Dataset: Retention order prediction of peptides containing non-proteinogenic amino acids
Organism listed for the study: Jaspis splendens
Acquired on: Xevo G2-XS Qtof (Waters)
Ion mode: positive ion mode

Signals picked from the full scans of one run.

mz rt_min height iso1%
378.899 0.80 1.4e3 -
174.938 0.80 1.3e3 -
514.875 0.80 7.8e2 -
816.858 0.80 6.8e2 -
975.313 0.80 7.2e2 96
106.953 0.81 8.5e2 -
104.107 0.81 4.3e3 -
441.935 0.82 1.5e3 -
645.901 0.82 1.0e3 -
781.869 0.82 8.9e2 -
509.923 0.82 2.9e3 -
577.908 0.82 8.2e2 -
305.961 0.82 4.5e3 -
520.945 0.82 6.3e2 -
237.974 0.83 1.1e3 -
373.947 0.83 1.0e3 -
588.933 0.83 1.0e3 -
452.958 0.83 8.5e2 -
384.972 0.83 1.2e3 -
384.965 0.83 8.1e2 -
206.028 0.83 7.3e2 -
148.004 0.84 2.9e3 -
190.050 0.84 1.2e3 -
374.942 0.84 8.0e2 -
463.979 0.84 6.2e2 -
169.986 0.84 6.2e3 -
316.982 0.84 1.1e3 -
432.901 0.84 6.3e2 -
221.082 0.85 7.0e2 -
162.112 0.85 5.6e3 -
126.022 0.85 2.3e3 6
144.102 0.85 2.4e3 -
168.068 0.85 6.2e2 -
140.037 0.86 6.6e2 -
220.071 0.87 7.0e2 -
182.095 0.88 7.1e2 -
275.052 0.88 1.2e3 -
221.090 0.88 7.3e2 -
395.171 0.88 2.9e3 9
198.089 0.89 2.5e4 -
335.139 0.89 8.5e2 -
146.117 0.89 4.8e3 -
139.057 0.90 7.3e2 14
199.092 0.90 1.8e3 -
202.107 0.90 1.2e3 -
138.055 0.90 8.6e3 -
221.083 0.91 7.3e2 -
126.021 0.91 7.3e2 -
259.007 0.93 1.1e3 -
236.147 0.93 6.9e2 -
155.081 0.93 1.9e3 -
141.066 0.93 1.6e4 7
162.086 0.93 6.3e2 -
160.132 0.94 1.7e3 -
176.127 0.94 1.4e3 -
259.010 0.94 1.2e3 -
167.055 0.94 6.4e2 -
259.005 0.95 9.2e2 -
138.057 1.00 6.3e2 -
198.086 1.01 7.2e2 16
198.089 1.05 8.0e2 -
221.082 1.22 7.0e2 -
117.934 1.22 6.6e2 -
221.086 1.23 9.7e2 24
141.956 1.25 8.7e2 -
145.929 1.27 7.1e2 -
221.083 1.28 6.4e2 -
145.931 1.29 7.2e2 -
141.954 1.30 7.1e2 -
117.934 1.30 7.5e2 -
145.929 1.33 9.3e2 -
158.961 1.36 7.3e2 -
141.959 1.39 9.8e2 -
221.084 1.40 8.0e2 -
158.960 1.41 6.9e2 -
145.934 1.43 7.8e2 -
141.960 1.44 7.4e2 -
221.085 1.48 8.6e2 -
117.936 1.54 6.4e2 -
141.958 1.55 9.8e2 -
158.961 1.57 1.3e3 -
145.929 1.59 1.1e3 -
117.935 1.61 7.4e2 -
158.960 1.62 1.0e3 -
158.963 1.64 7.5e2 -
141.958 1.65 1.4e3 -
186.956 1.66 8.8e2 -
158.958 1.66 8.2e2 -
117.938 1.68 6.2e2 -
117.934 1.70 6.4e2 -
145.930 1.71 7.5e2 -
180.102 1.75 2.1e3 -
186.957 1.75 9.3e2 -
176.128 1.76 9.0e2 -
186.956 1.78 1.1e3 -
158.961 1.79 1.5e3 8
96.962 1.80 6.2e2 -
136.061 1.83 6.4e2 -
186.956 1.83 8.0e2 -
268.104 1.84 3.7e3 -
